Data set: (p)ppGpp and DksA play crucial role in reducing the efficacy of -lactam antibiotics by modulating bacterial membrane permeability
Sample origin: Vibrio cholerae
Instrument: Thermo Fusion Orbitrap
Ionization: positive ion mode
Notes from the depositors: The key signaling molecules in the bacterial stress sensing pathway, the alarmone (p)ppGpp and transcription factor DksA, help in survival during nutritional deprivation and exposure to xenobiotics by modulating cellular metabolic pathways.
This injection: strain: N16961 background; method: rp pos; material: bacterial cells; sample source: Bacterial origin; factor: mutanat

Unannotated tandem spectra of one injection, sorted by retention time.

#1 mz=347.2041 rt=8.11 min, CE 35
347.2054 100
162.0858 5
234.1510 5
51.9345 4
147.0964 4
142.9492 4

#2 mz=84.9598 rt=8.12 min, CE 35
79.9613 100
73.0995 80
73.9287 78
73.9106 75
62.9541 75
58.9961 74
63.9336 74
66.0919 74
59.0533 73
51.9966 73
57.9507 73
52.0384 72
83.1165 71
72.9420 69
60.9046 69
77.9463 69
64.9883 65
62.9774 65
54.0410 64
58.0866 64
71.1055 63

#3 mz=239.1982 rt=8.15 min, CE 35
239.1990 100
77.0135 8
133.8889 7
70.9802 7

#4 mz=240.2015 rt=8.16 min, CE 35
240.2034 100
116.0790 46
76.9945 40
167.8996 37

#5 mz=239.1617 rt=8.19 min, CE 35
239.1625 100
85.0893 30
111.0212 28
127.0021 26
58.9316 26

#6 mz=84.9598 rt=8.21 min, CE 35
72.0861 100
60.8071 97
52.6832 93
81.3921 92
55.7125 91
72.5935 91
51.4429 83

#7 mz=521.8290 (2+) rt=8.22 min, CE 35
86.0969 100
199.1813 42
227.1763 34
129.1029 22
258.1096 14
816.4861 11
187.0717 9
521.8313 9
84.0810 8
72.0811 8
460.3120 7
584.3424 6
132.1022 6
817.4910 6
200.1844 5
357.1784 5
233.1502 5
298.2126 4
456.2845 4
210.1614 4
617.1873 4
749.4626 4
143.1185 4
889.6069 4
72.0627 4
787.8375 3
329.1828 3
430.6489 3

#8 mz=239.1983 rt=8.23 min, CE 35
239.1990 100
107.8981 8
101.0013 8

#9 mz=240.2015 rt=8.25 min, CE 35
197.4112 100
111.2483 99
133.3393 97
53.6884 96
89.9614 96
106.8849 95
51.2518 91
93.2786 89
152.7959 85
133.1180 82
119.1833 81

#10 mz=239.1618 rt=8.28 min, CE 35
239.1625 100
129.9901 24
125.1396 21
200.9359 21
68.0420 21
61.9599 21
107.8510 21
57.9583 18

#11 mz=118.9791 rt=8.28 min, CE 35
50.3774 100
55.8268 95
77.6378 95
91.0544 94

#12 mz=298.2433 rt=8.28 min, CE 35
298.2445 100
149.9799 9
149.9977 9
185.1155 7
54.0402 6

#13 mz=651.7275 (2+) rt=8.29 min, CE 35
104.0534 100
150.0590 60
133.0324 22
56.0499 18
281.0998 11
61.0109 10
213.0877 10
70.0654 9
344.1292 9
511.6841 9
483.1727 8
456.1927 8
246.0918 6
189.0701 6
113.0714 5
395.1439 5
777.2728 5
587.2336 4
1022.3569 4
341.1300 3
701.2807 3
491.1776 3
489.1990 3
532.1938 3
760.5245 3
316.0972 3
512.1854 3
987.8289 3

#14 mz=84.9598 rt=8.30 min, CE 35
64.9778 100
54.4311 97
76.5605 93
71.3194 83
50.2581 82

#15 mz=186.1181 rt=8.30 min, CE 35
186.1190 100
107.0862 79
123.1173 76
50.9194 50
91.1011 48
132.8487 47
61.0327 47
78.9678 44

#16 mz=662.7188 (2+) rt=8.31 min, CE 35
662.7218 100
70.0655 49
104.0531 41
597.2021 23
597.7012 13
1275.4589 12
437.2523 12
579.0967 12
344.1283 12
161.5837 11
111.1822 11
600.3560 11
90.7782 11
111.1778 11
104.7257 11
425.9808 10
61.2996 10
88.3193 10
65.2170 10
66.7454 10
175.7185 10
112.6538 9
90.5474 9
115.7376 9
52.8432 9
58.7881 9

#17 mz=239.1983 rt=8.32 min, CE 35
239.1989 100
73.0835 9
96.1236 8
125.0246 8

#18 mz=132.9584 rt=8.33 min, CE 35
86.9932 100
105.0038 100
68.9825 62
73.0653 57
119.0193 46
101.0088 15
56.9425 12
59.0000 10

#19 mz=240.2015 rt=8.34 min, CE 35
173.5470 100
107.0370 33
240.2021 31
133.5035 31
185.0949 30
142.5013 30
197.3493 29
164.4837 26
91.1804 26
185.4792 25
136.4330 25

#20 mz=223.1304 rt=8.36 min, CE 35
191.1048 100
209.0124 59
223.1317 48
149.0239 43
155.9962 26
191.1568 26
60.0592 26
137.8944 25
138.8667 24
99.9414 21

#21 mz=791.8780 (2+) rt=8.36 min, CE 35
136.0764 100
791.8799 95
345.2146 85
336.1201 84
86.0967 38
70.0655 28
391.1631 23
460.2429 21
171.1134 19
104.0532 18
1293.8986 18
221.0925 17
404.1822 17
398.2014 17
1006.7430 16
1154.9071 16
190.2294 15
433.5871 15
467.1613 15
385.1916 15
389.2399 14
120.0815 14
1234.1084 14
56.4456 14
435.3931 14
154.0196 13
89.9083 13
57.0884 13

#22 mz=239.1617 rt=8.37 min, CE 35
239.1623 100
145.0169 25
236.7727 25
189.1854 22
78.9054 22

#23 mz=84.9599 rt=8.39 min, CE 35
56.6084 100
56.6725 99
60.4079 95
52.4034 95
82.3466 84
78.2426 81

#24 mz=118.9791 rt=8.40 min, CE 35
59.1856 100
105.2100 94
95.2536 90
82.7633 89
54.5385 88

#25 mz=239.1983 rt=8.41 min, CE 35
239.1991 100
81.0701 9
135.1693 8
63.0657 7
63.0958 7

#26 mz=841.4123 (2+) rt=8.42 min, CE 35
136.0763 100
235.1450 68
345.2142 48
72.0812 37
460.2424 28
336.1206 26
841.4152 24
263.1399 19
70.0653 19
86.0966 15
104.0532 15
129.1029 14
147.1133 14
248.1614 13
573.3261 11
743.4335 10
143.1181 9
99.2791 9
1525.5771 8
435.1878 8
109.4619 7
1074.8307 7
1453.4722 7
243.0817 7
65.1884 7
331.6355 7
217.1381 7
651.3248 7

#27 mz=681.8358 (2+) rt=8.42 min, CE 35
86.0969 100
219.0808 70
247.0759 69
345.2145 68
171.0772 44
460.2413 27
360.1608 22
243.1352 18
573.3296 16
489.2035 16
171.1135 14
147.1133 14
215.1400 13
143.1184 13
461.2422 13
70.0654 12
743.4355 11
1126.9805 9
69.0703 9
386.9062 9
688.9264 9
468.3212 9
560.3438 8
67.7143 8
61.6700 8
63.7284 8
734.6749 8
230.1506 8

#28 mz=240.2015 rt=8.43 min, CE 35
240.2028 100
132.9300 56
57.9135 55
160.0492 54
83.0647 53
93.0883 52
211.1924 52
158.0807 48
74.9814 46

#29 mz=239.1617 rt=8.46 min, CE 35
239.1627 100
81.0701 19
103.0138 15
225.8021 13

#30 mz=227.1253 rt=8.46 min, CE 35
84.9600 100
149.9727 64
149.9830 61
150.0087 59
150.0003 57
55.0544 56
121.1018 51
80.9485 49
111.9631 48
69.0702 47
105.0925 43
106.1171 43

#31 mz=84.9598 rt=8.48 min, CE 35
81.1172 100
78.0000 94
53.0906 82
59.2211 79
58.1139 77
50.8166 75

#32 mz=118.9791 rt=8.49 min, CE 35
69.0701 100
72.0810 81
66.6713 78
54.0305 74
52.5532 71
62.1909 68
56.8065 57
80.3372 55
61.3296 54

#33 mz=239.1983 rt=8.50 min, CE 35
239.1990 100
81.0702 9
95.0862 8
96.9182 8

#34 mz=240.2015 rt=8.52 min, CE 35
173.5355 100
240.2024 59
136.9917 39
216.4561 37
61.8804 36
185.5421 36
87.4793 36
107.6186 35
94.3558 35
178.5886 35
55.3630 34
83.2125 34
52.9489 33
56.7572 32
133.7209 32
59.2376 31

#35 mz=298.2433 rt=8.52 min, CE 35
298.2447 100
91.4974 7
159.3610 6
105.8425 6
178.5588 6
185.4808 6
64.3930 6
61.6467 5
145.4669 5
75.7101 5
132.4561 5

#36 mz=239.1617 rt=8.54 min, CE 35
239.1625 100
113.0602 50
127.0759 42
54.0804 42
139.0832 38
63.9814 37
58.0725 37
187.1172 37

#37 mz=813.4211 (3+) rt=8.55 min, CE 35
813.4245 100
136.0762 91
235.1449 77
72.0809 50
1019.9348 42
86.0967 41
1218.6824 40
409.9284 39
821.5403 36
76.4739 36
263.1401 36
1214.9744 36
412.9685 35
138.7278 33
104.7759 33
73.6711 32
52.9577 32
424.8898 32
207.2055 31
152.2270 31
54.6085 30
120.4342 30
108.3204 30
79.3459 30
154.0011 29

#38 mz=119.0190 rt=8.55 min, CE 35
60.8337 100
108.8971 100
82.3137 98
76.9174 96
77.9530 94
50.2228 83

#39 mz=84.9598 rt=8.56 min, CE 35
57.1513 100
59.5848 96
61.2795 96
51.7926 94
61.7236 89
68.7861 87
63.8711 85

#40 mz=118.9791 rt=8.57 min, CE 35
69.0704 100
72.0809 96
87.0806 96
84.9073 78

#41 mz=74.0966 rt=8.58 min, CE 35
74.0968 100
54.4988 13
62.3303 12

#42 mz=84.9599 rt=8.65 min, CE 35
72.3933 100
62.0355 97
81.9575 91
54.6398 90
59.0106 85

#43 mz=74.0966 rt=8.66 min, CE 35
74.0968 100
69.7824 14
65.4494 13
64.9905 13
60.0171 12

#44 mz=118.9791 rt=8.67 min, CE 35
75.7203 100
57.9660 92
59.0495 88
72.1727 87
86.6447 84
86.9303 81

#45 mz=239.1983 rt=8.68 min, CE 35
239.1992 100
133.0414 14

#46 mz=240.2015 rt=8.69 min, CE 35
162.4366 100
81.5761 93
59.1532 91
113.3620 90
139.1765 87
91.3090 86
61.7448 84
57.0908 82

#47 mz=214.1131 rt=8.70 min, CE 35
214.1139 100
95.0496 6
184.1973 3
164.1871 3

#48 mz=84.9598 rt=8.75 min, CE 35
75.3579 100
51.4895 98
73.0604 93
71.6598 90

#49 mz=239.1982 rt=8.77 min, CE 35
239.1989 100
105.0705 9
193.0950 9
81.0702 9
64.0716 8
66.8802 8
53.0616 7
202.0344 7

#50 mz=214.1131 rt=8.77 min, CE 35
214.1141 100
95.0494 15
163.0407 14
171.2021 12
75.9486 11
80.9697 11
99.9580 11

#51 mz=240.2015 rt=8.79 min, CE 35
240.2021 100
64.3886 67
79.4861 61
179.0923 58
77.3170 57
114.6899 57
67.3031 53
59.1505 53
77.3752 52
64.1254 52
105.9704 51
98.3100 51
60.1416 49
97.1511 48
56.7531 47
